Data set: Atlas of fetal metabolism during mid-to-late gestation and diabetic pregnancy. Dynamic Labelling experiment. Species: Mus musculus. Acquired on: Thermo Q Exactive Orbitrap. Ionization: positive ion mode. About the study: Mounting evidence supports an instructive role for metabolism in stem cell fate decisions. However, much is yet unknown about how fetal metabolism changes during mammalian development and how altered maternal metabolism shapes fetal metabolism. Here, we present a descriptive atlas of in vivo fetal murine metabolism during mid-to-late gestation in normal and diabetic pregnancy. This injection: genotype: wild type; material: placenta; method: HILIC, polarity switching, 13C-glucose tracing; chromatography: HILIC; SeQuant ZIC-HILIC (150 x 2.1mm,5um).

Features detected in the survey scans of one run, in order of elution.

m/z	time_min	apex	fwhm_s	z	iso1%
213.1480	24.64	2.8e3	43	-	-
153.0656	24.64	2.6e3	23	-	-
526.4299	24.64	2.5e3	23	-	-
112.1081	24.70	4.2e4	56	-	-
299.3049	24.70	4.1e3	109	-	-
304.9246	24.70	2.9e3	83	-	-
313.3204	24.70	2.2e3	30	-	-
426.8828	24.75	2.8e3	50	-	-
195.1127	24.75	2.8e3	40	-	-
294.1330	24.75	2.6e3	20	-	-
109.1015	24.81	5.1e4	60	-	-
202.1069	24.81	3.4e3	30	-	-
137.0247	24.81	3.1e3	89	-	-
200.1836	24.87	3.7e3	83	-	-
249.1844	24.87	3.4e3	109	-	-
277.1790	24.87	3.4e3	37	-	-
188.1280	24.87	3.3e3	30	-	-
113.0962	24.87	3.2e3	235	-	-
81.0259	24.87	2.7e3	66	-	-
318.1689	24.87	2.6e3	37	-	-
112.1246	24.92	5.7e3	86	-	-
72.0450	24.92	2.9e3	119	-	-
258.1524	24.97	3.3e3	63	-	-
176.1067	24.97	3.3e3	53	-	-
229.1067	24.97	2.7e3	50	-	-
112.1215	25.03	4.6e3	53	-	-
438.3773	25.03	3.6e3	73	-	-
277.0942	25.03	3.4e3	90	-	-
141.0656	25.03	2.9e3	37	-	-
95.0859	25.09	1.0e5	27	-	-
113.1113	25.09	3.3e3	169	-	-
144.9819	25.14	6.2e4	30	-	-
212.0810	25.14	6.1e3	76	-	-
340.3200	25.14	2.8e3	40	-	-
113.0904	25.14	2.7e3	27	-	-
201.1229	25.14	2.3e3	17	-	-
151.0752	25.20	3.1e3	30	-	-
217.1581	25.20	3.0e3	30	-	-
163.0386	25.20	2.7e3	23	-	-
87.0445	25.20	2.6e3	23	-	-
95.0607	25.25	7.1e4	20	-	-
230.2473	25.25	3.2e4	23	1	15
304.2991	25.25	7.9e3	26	-	-
187.0963	25.25	3.4e3	175	-	-
171.1066	25.25	2.7e3	26	-	-
178.0352	25.25	2.5e3	33	-	-
198.1485	25.31	4.1e3	235	-	-
224.0914	25.31	3.9e3	76	-	-
146.0809	25.31	3.3e3	17	-	-
149.0959	25.31	2.7e3	26	-	-
212.1272	25.36	3.6e3	53	-	-
139.9877	25.36	2.9e3	23	-	-
171.1047	25.42	3.5e3	46	-	-
242.2834	25.42	3.0e3	46	-	-
90.0917	25.47	4.6e4	79	-	-
309.1798	25.47	3.5e3	113	-	-
99.0807	25.47	3.3e3	133	-	-
148.1118	25.47	3.1e3	60	-	-
120.0808	25.47	2.9e3	43	-	-
185.1282	25.47	2.7e3	53	-	-
369.3827	25.47	2.7e3	20	-	-
112.1292	25.47	2.4e3	63	-	-
95.0859	25.53	9.6e4	16	-	-
150.1275	25.53	2.7e4	13	-	-
127.1229	25.53	3.8e3	245	-	-
214.9835	25.53	3.4e3	66	-	-
186.1487	25.53	3.0e3	83	-	-
438.1774	25.53	3.0e3	26	-	-
296.2576	25.53	2.7e3	20	-	-
79.0193	25.58	6.9e3	60	-	-
98.0716	25.58	6.4e3	83	-	-
123.0665	25.58	3.7e3	66	-	-
139.0864	25.58	3.3e3	126	-	-
130.0320	25.58	3.1e3	40	-	-
244.1902	25.64	3.4e3	209	-	-
188.1280	25.69	3.5e3	30	-	-
270.1329	25.69	3.0e3	56	-	-
169.0719	25.69	2.5e3	30	-	-
202.2161	25.75	1.9e4	27	-	-
150.1123	25.75	3.4e3	195	-	-
202.1070	25.75	3.3e3	109	-	-
452.3203	25.75	3.0e3	30	-	-
426.8829	25.75	2.6e3	40	-	-
216.1225	25.75	2.3e3	30	-	-
95.0607	25.81	7.5e4	13	-	-
109.1015	25.81	5.0e4	83	-	-
112.1083	25.81	4.5e4	83	-	-
228.2680	25.81	3.6e3	17	-	-
155.1176	25.81	3.3e3	113	-	-
222.1121	25.81	3.3e3	33	-	-
253.2156	25.81	2.9e3	17	-	-
131.0814	25.81	2.6e3	37	-	-
168.0651	25.81	2.5e3	60	-	-
253.1793	25.86	3.5e3	63	-	-
318.1690	25.86	3.4e3	93	-	-
140.0816	25.86	3.3e3	20	-	-
251.1999	25.86	3.0e3	46	-	-
392.2862	25.86	2.9e3	50	-	-
108.0447	25.86	2.9e3	63	-	-
235.1877	25.86	2.2e3	40	-	-
90.0917	25.91	5.0e4	30	-	-
196.0966	25.91	3.0e3	96	-	-
150.0911	25.91	2.1e3	30	-	-
95.0607	25.97	7.5e4	17	-	-
225.1843	26.02	3.5e3	93	-	-
143.0895	26.02	2.6e3	50	-	-
275.2573	26.02	2.2e3	46	-	-
212.1272	26.08	2.8e3	33	-	-
112.1089	26.14	4.2e4	30	-	-
214.2526	26.14	3.6e3	53	-	-
185.1646	26.14	2.8e3	30	-	-
249.1845	26.14	2.7e3	30	-	-
429.0587	26.19	2.9e4	40	1	26
241.2158	26.19	3.6e3	76	-	-
149.1323	26.19	3.3e3	92	-	-
421.1989	26.19	3.0e3	96	-	-
278.2015	26.19	3.0e3	47	-	-
193.1221	26.19	2.9e3	23	-	-
149.0959	26.19	2.6e3	27	-	-
95.0607	26.25	7.1e4	16	-	-
171.1016	26.25	3.9e3	136	-	-
159.1571	26.30	2.9e3	109	-	-
101.0793	26.30	2.9e3	13	-	-
257.1641	26.30	2.8e3	43	-	-
460.0337	26.30	2.4e3	20	-	-
276.1871	26.30	2.4e3	20	-	-
187.2246	26.36	1.3e4	110	-	-
174.1851	26.36	6.1e3	36	-	-
303.9025	26.36	2.3e3	43	-	-
158.1901	26.41	5.6e3	73	-	-
238.1542	26.41	2.8e3	99	-	-
277.1062	26.41	2.6e3	60	-	-
95.0607	26.46	7.9e4	37	-	-
141.0657	26.46	3.6e3	50	-	-
526.4296	26.46	3.2e3	46	-	-
445.1186	26.46	2.8e3	30	-	-
137.0709	26.46	2.6e3	20	-	-
79.0248	26.46	2.4e3	17	-	-
177.0907	26.46	2.3e3	36	-	-
186.2214	26.52	8.8e4	146	-	-
112.1186	26.52	9.3e3	239	-	-
112.0991	26.52	5.9e3	20	-	-
112.1237	26.52	5.1e3	86	-	-
151.0752	26.52	2.9e3	53	-	-
146.0810	26.52	2.9e3	43	-	-
95.0859	26.57	1.1e5	20	-	-
171.1202	26.57	4.9e3	232	-	-
212.1112	26.57	3.6e3	33	-	-
294.1328	26.57	3.5e3	53	-	-
101.0712	26.57	3.5e3	153	-	-
253.1792	26.57	3.4e3	86	-	-
96.0448	26.57	3.2e3	156	-	-
99.0807	26.57	3.2e3	30	-	-
115.0867	26.57	3.2e3	33	-	-
159.0762	26.57	3.1e3	56	-	-
249.1844	26.57	3.0e3	50	-	-
157.1221	26.57	2.7e3	60	-	-
90.0917	26.63	5.9e4	30	-	-
112.0761	26.63	1.2e4	314	-	-
212.0863	26.69	1.6e4	149	-	-
278.0833	26.69	3.2e3	33	-	-
112.1082	26.74	4.3e4	76	-	-
394.1881	26.74	3.5e3	89	-	-
188.1281	26.74	3.4e3	76	-	-
237.1843	26.74	2.5e3	43	-	-
270.1327	26.85	3.0e3	56	-	-
81.0259	26.85	3.0e3	63	-	-
154.0530	26.85	2.4e3	43	-	-
259.1685	26.91	3.6e3	46	-	-
299.2574	26.91	3.4e3	126	-	-
197.1169	26.91	3.3e3	53	-	-
179.1258	26.91	3.2e3	20	-	-
210.9622	26.91	2.8e3	43	-	-
150.0911	26.91	2.5e3	20	-	-
212.1277	26.96	3.1e3	20	-	-
198.1235	26.96	3.0e3	46	-	-
537.1643	26.96	2.5e3	27	-	-
392.2863	27.02	2.9e3	33	-	-
460.0338	27.02	2.9e3	43	-	-
216.1225	27.02	2.2e3	33	-	-
334.1109	27.08	3.9e3	33	-	-
186.1487	27.08	3.7e3	56	-	-
615.9880	27.08	3.3e3	109	-	-
233.1896	27.08	3.1e3	53	-	-
251.2000	27.08	2.6e3	60	-	-
174.1122	27.08	2.4e3	30	-	-
90.0917	27.13	6.6e4	37	-	-
438.3776	27.13	3.7e3	86	-	-
184.0967	27.13	3.4e3	46	-	-
505.2194	27.13	2.8e3	96	-	-
95.0859	27.18	1.0e5	60	-	-
109.1014	27.18	4.4e4	16	-	-
299.1595	27.18	3.6e3	122	-	-
137.0248	27.18	3.6e3	80	-	-
225.1843	27.18	3.3e3	50	-	-
176.1067	27.18	3.2e3	92	-	-
504.8596	27.18	2.7e3	26	-	-
98.0716	27.24	3.9e3	63	-	-
234.0702	27.24	3.3e3	33	-	-
95.0607	27.35	7.9e4	49	-	-
141.1384	27.35	3.4e3	80	-	-
258.1525	27.35	2.9e3	26	-	-
382.1996	27.35	2.6e3	83	-	-
85.0652	27.35	2.5e3	26	-	-
112.1258	27.40	6.9e3	16	-	-
130.1536	27.40	6.7e3	26	-	-
426.8831	27.46	3.5e3	79	-	-
254.1494	27.51	3.2e3	20	-	-
130.0320	27.51	2.9e3	33	-	-
243.1332	27.51	2.3e3	26	-	-
235.1801	27.62	3.6e3	23	-	-
179.1175	27.62	3.5e3	56	-	-
526.4300	27.62	2.9e3	43	-	-
344.2269	27.62	2.8e3	36	-	-
112.1083	27.68	4.2e4	89	-	-
130.1630	27.68	8.1e3	33	-	-
